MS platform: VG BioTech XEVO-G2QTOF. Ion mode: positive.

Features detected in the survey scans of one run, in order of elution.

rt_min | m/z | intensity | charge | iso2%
12.80 | 117.960 | 7.9e2 | - | -
12.80 | 250.863 | 6.7e2 | - | -
12.80 | 288.892 | 4.5e2 | - | -
12.80 | 260.888 | 4.2e2 | - | -
12.80 | 499.766 | 4.0e2 | - | -
12.80 | 196.994 | 3.5e2 | - | -
12.80 | 803.437 | 6.3e2 | - | -
12.80 | 258.913 | 4.5e2 | - | -
12.80 | 145.934 | 3.5e2 | - | -
12.80 | 488.266 | 3.4e2 | - | -
12.80 | 483.252 | 5.2e2 | - | -
12.80 | 285.913 | 5.0e2 | - | -
12.80 | 289.890 | 4.2e2 | - | -
12.80 | 190.981 | 3.6e2 | - | -
12.80 | 308.889 | 3.6e2 | - | -
12.81 | 299.893 | 7.9e2 | - | -
12.81 | 286.911 | 4.4e2 | - | -
12.81 | 127.973 | 4.1e2 | - | -
12.81 | 577.514 | 6.3e2 | - | -
12.81 | 108.962 | 5.8e2 | - | -
12.81 | 201.977 | 4.7e2 | - | -
12.81 | 270.890 | 5.1e2 | - | -
12.81 | 313.910 | 4.3e2 | - | -
12.81 | 149.970 | 3.7e2 | - | -
12.82 | 496.261 | 4.0e2 | 2 | -
12.82 | 183.963 | 7.6e2 | - | -
12.82 | 146.981 | 7.4e2 | - | -
12.82 | 148.971 | 5.3e2 | - | -
12.82 | 92.506 | 3.9e2 | - | -
12.82 | 180.009 | 3.9e2 | - | -
12.82 | 154.992 | 8.4e2 | - | -
12.82 | 200.975 | 3.4e2 | - | -
12.82 | 187.981 | 6.0e2 | - | -
12.82 | 341.903 | 5.2e2 | - | -
12.82 | 160.982 | 4.0e2 | - | -
12.82 | 98.964 | 4.0e2 | - | -
12.83 | 140.953 | 4.1e2 | - | -
12.83 | 168.000 | 7.0e2 | - | -
12.83 | 241.883 | 6.6e2 | - | -
12.83 | 551.508 | 3.7e2 | - | -
12.83 | 125.965 | 5.1e2 | - | -
12.84 | 108.026 | 4.2e2 | - | -
12.84 | 184.961 | 4.1e2 | - | -
12.84 | 90.010 | 3.9e2 | - | -
12.84 | 271.892 | 4.7e2 | - | -
12.84 | 91.495 | 4.5e2 | - | -
12.84 | 313.908 | 3.8e2 | - | -
12.84 | 130.009 | 7.4e2 | - | -
12.85 | 299.890 | 6.7e2 | - | -
12.85 | 139.968 | 4.7e2 | - | -
12.85 | 187.955 | 3.7e2 | - | -
12.85 | 127.970 | 4.4e2 | - | -
12.85 | 254.915 | 3.5e2 | - | -
12.85 | 145.952 | 3.8e2 | - | -
12.86 | 138.972 | 3.5e2 | - | -
12.86 | 179.999 | 5.0e2 | - | -
12.86 | 158.988 | 3.4e2 | - | -
12.86 | 300.897 | 8.2e2 | - | -
12.86 | 140.954 | 3.5e2 | - | -
12.86 | 303.883 | 6.4e2 | - | -
12.86 | 165.979 | 3.8e2 | - | -
12.87 | 138.997 | 5.3e2 | - | -
12.87 | 131.532 | 4.3e2 | - | -
12.87 | 150.993 | 3.6e2 | - | -
12.87 | 126.961 | 4.1e2 | - | -
12.87 | 227.986 | 3.7e2 | - | -
12.87 | 91.497 | 4.3e2 | - | -
12.87 | 187.960 | 5.2e2 | - | -
12.87 | 117.936 | 4.2e2 | - | -
12.88 | 304.890 | 5.3e2 | - | -
12.88 | 167.999 | 5.0e2 | - | -
12.88 | 185.988 | 3.6e2 | - | -
12.88 | 145.983 | 4.8e2 | - | -
12.88 | 270.887 | 7.5e2 | - | -
12.88 | 153.982 | 6.5e2 | - | -
12.88 | 155.971 | 4.1e2 | - | -
12.88 | 167.983 | 4.0e2 | - | -
12.88 | 258.866 | 4.1e2 | - | -
12.88 | 102.013 | 3.6e2 | - | -
12.89 | 146.974 | 4.9e2 | - | -
12.89 | 138.994 | 6.9e2 | - | -
12.89 | 300.895 | 6.7e2 | - | -
12.89 | 453.787 | 4.9e2 | - | -
12.89 | 168.486 | 3.9e2 | - | -
12.89 | 88.510 | 5.3e2 | - | -
12.89 | 155.995 | 4.8e2 | - | -
12.89 | 145.954 | 4.5e2 | - | -
12.89 | 243.888 | 3.9e2 | - | -
12.90 | 160.965 | 3.8e2 | - | -
12.90 | 111.968 | 3.5e2 | - | -
12.90 | 187.961 | 6.0e2 | - | -
12.90 | 301.889 | 4.4e2 | - | -
12.90 | 201.011 | 3.4e2 | - | -
12.90 | 494.812 | 4.5e2 | - | -
12.90 | 287.890 | 4.1e2 | - | -
12.90 | 156.991 | 3.7e2 | - | -
12.90 | 275.892 | 8.0e2 | 1 | -
12.90 | 131.970 | 5.5e2 | - | -
12.90 | 206.433 | 4.0e2 | - | -
12.91 | 131.931 | 5.1e2 | - | -
12.91 | 275.889 | 7.8e2 | - | -
12.91 | 300.900 | 3.9e2 | - | -
12.91 | 140.962 | 3.5e2 | - | -
12.91 | 301.894 | 3.5e2 | - | -
12.91 | 148.472 | 7.8e2 | - | -
12.91 | 274.863 | 7.2e2 | - | -
12.91 | 174.957 | 7.0e2 | - | -
12.91 | 125.966 | 5.2e2 | - | -
12.91 | 108.962 | 4.3e2 | - | -
12.91 | 170.981 | 3.5e2 | - | -
12.91 | 117.938 | 3.4e2 | - | -
12.92 | 152.996 | 4.5e2 | - | -
12.92 | 174.951 | 4.0e2 | - | -
12.92 | 153.984 | 6.0e2 | - | -
12.92 | 370.835 | 5.9e2 | - | -
12.92 | 143.957 | 5.7e2 | - | -
12.92 | 227.983 | 5.4e2 | - | -
12.92 | 358.811 | 4.0e2 | - | -
12.92 | 156.993 | 4.0e2 | - | -
12.92 | 138.998 | 3.6e2 | - | -
12.92 | 214.892 | 3.5e2 | - | -
12.92 | 167.992 | 3.5e2 | - | -
12.92 | 144.983 | 4.2e2 | - | -
12.92 | 341.810 | 8.6e2 | 1 | -
12.92 | 256.892 | 6.6e2 | - | -
12.92 | 354.837 | 5.5e2 | - | -
12.92 | 313.817 | 5.5e2 | - | -
12.92 | 129.954 | 4.3e2 | - | -
12.92 | 166.984 | 4.2e2 | - | -
12.92 | 353.838 | 7.8e2 | - | -
12.92 | 203.972 | 4.8e2 | - | -
12.92 | 167.983 | 3.5e2 | - | -
12.93 | 217.860 | 5.4e2 | - | -
12.93 | 315.884 | 4.2e2 | - | -
12.93 | 425.763 | 5.9e2 | - | -
12.93 | 140.996 | 5.4e2 | - | -
12.93 | 124.957 | 4.8e2 | - | -
12.93 | 126.958 | 4.6e2 | - | -
12.93 | 458.741 | 7.0e2 | - | -
12.93 | 149.989 | 6.8e2 | - | -
12.93 | 160.950 | 4.1e2 | - | -
12.93 | 280.916 | 6.2e2 | 1 | -
12.93 | 313.816 | 5.6e2 | - | -
12.93 | 212.882 | 5.3e2 | - | -
12.93 | 159.984 | 4.8e2 | 2 | -
12.93 | 245.856 | 4.6e2 | - | -
12.93 | 396.738 | 4.3e2 | - | -
12.93 | 111.526 | 4.3e2 | - | -
12.93 | 197.935 | 4.3e2 | - | -
12.93 | 354.840 | 7.1e2 | - | -
12.93 | 199.974 | 5.4e2 | - | -
12.93 | 426.765 | 3.6e2 | - | -
12.94 | 139.470 | 4.9e2 | - | -
12.94 | 243.892 | 4.1e2 | - | -
12.94 | 200.989 | 5.3e2 | - | -
12.94 | 275.884 | 5.0e2 | - | -
12.94 | 127.969 | 4.0e2 | - | -
12.94 | 358.816 | 3.6e2 | - | -
12.94 | 153.011 | 7.1e2 | - | -
12.94 | 313.810 | 3.7e2 | - | -
12.94 | 230.894 | 3.4e2 | - | -
12.94 | 271.891 | 3.9e2 | - | -
12.94 | 167.985 | 4.6e2 | - | -
12.95 | 131.971 | 5.9e2 | - | -
12.95 | 172.998 | 5.6e2 | - | -
12.95 | 127.972 | 4.2e2 | - | -
12.95 | 275.862 | 4.2e2 | - | -
12.95 | 168.000 | 5.4e2 | - | -
12.95 | 353.836 | 3.8e2 | - | -
12.95 | 180.991 | 6.8e2 | - | -
12.95 | 137.963 | 4.0e2 | - | -
12.95 | 155.992 | 3.9e2 | - | -
12.95 | 212.886 | 3.8e2 | - | -
12.95 | 299.893 | 3.4e2 | - | -
12.95 | 143.956 | 5.8e2 | - | -
12.95 | 230.891 | 3.8e2 | - | -
12.95 | 90.006 | 6.2e2 | - | -
12.96 | 243.887 | 7.8e2 | - | -
12.96 | 125.965 | 5.3e2 | - | -
12.96 | 127.968 | 5.2e2 | - | -
12.96 | 358.812 | 5.3e2 | - | -
12.96 | 227.986 | 4.1e2 | - | -
12.96 | 68.992 | 3.5e2 | - | -
12.96 | 160.968 | 5.7e2 | - | -
12.96 | 155.970 | 3.6e2 | - | -
12.96 | 131.969 | 8.0e2 | - | -
12.96 | 160.964 | 6.7e2 | - | -
12.96 | 156.994 | 3.7e2 | - | -
12.96 | 141.983 | 6.2e2 | - | -
12.96 | 299.912 | 4.7e2 | - | -
12.96 | 256.895 | 4.5e2 | - | -
12.96 | 371.833 | 4.1e2 | - | -
12.96 | 170.983 | 4.0e2 | - | -
12.96 | 127.452 | 3.8e2 | - | -
12.96 | 99.015 | 3.5e2 | - | -
12.96 | 280.916 | 3.5e2 | - | -
12.96 | 117.930 | 3.9e2 | - | -
12.97 | 168.484 | 4.1e2 | - | -
12.97 | 270.888 | 8.2e2 | - | -
12.97 | 115.966 | 5.5e2 | - | -
